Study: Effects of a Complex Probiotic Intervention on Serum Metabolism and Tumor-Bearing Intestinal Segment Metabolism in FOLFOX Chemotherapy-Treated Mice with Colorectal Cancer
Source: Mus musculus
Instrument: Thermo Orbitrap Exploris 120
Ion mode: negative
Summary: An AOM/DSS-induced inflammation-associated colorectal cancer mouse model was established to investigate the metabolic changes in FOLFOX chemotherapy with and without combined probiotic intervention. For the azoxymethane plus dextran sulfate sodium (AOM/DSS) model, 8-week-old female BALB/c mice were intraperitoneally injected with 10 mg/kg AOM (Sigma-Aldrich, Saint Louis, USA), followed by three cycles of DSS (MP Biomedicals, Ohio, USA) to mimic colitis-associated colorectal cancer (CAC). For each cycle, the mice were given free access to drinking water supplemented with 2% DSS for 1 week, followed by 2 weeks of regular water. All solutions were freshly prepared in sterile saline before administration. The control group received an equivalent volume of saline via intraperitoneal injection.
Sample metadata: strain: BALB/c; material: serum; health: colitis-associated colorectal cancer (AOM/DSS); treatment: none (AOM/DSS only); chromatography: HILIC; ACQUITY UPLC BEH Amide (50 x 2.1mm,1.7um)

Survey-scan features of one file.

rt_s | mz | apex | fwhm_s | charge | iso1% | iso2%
53 | 301.091 | 1.9e5 | 3 | - | - | -
53 | 361.113 | 1.4e5 | 4 | - | - | -
53 | 87.020 | 1.1e5 | 7 | - | - | -
53 | 747.513 | 1.0e5 | 6 | - | - | -
53 | 718.536 | 9.4e4 | 15 | - | - | -
53 | 98.170 | 7.9e4 | 5 | - | - | -
54 | 617.271 | 7.1e5 | 22 | - | - | -
54 | 173.118 | 6.3e5 | 5 | - | - | -
54 | 87.013 | 3.7e5 | 9 | - | - | -
54 | 114.936 | 1.6e5 | 4 | - | - | -
54 | 981.608 | 1.4e5 | 6 | - | - | -
54 | 297.152 | 1.3e5 | 22 | - | - | -
54 | 860.534 | 1.2e5 | 16 | - | - | -
54 | 330.037 | 1.2e5 | 9 | - | - | -
54 | 252.071 | 1.1e5 | 11 | - | - | -
54 | 1064.587 | 1.1e5 | 4 | - | - | -
54 | 619.281 | 1.0e5 | 11 | - | - | -
54 | 261.054 | 7.6e4 | 4 | - | - | -
54 | 982.622 | 1.1e6 | 6 | 1 | 56 | 37
54 | 323.002 | 7.0e5 | 6 | - | - | -
54 | 297.982 | 6.2e5 | 8 | - | - | -
54 | 978.589 | 4.5e5 | 6 | 1 | 56 | -
54 | 377.268 | 2.6e5 | 4 | - | - | -
54 | 930.592 | 2.5e5 | 5 | - | - | -
54 | 1002.590 | 2.1e5 | 7 | 1 | 57 | 56
54 | 411.009 | 1.8e5 | 3 | - | - | -
54 | 162.982 | 1.7e5 | 27 | - | - | -
54 | 296.984 | 1.4e5 | 7 | - | - | -
54 | 392.006 | 1.4e5 | 5 | - | - | -
54 | 490.983 | 1.2e5 | 4 | - | - | -
54 | 807.515 | 1.0e5 | 12 | - | - | -
54 | 1174.610 | 1.0e5 | 3 | - | - | -
54 | 281.013 | 8.5e4 | 11 | - | - | -
54 | 163.024 | 8.1e4 | 15 | - | - | -
54 | 116.043 | 7.5e4 | 5 | - | - | -
55 | 198.028 | 1.9e6 | 6 | - | - | -
55 | 954.590 | 1.8e6 | 6 | 1 | 55 | -
55 | 569.331 | 1.4e6 | 4 | 1 | 31 | -
55 | 956.604 | 1.1e6 | 6 | 1 | 49 | 20
55 | 479.300 | 6.1e5 | 3 | 1 | 33 | -
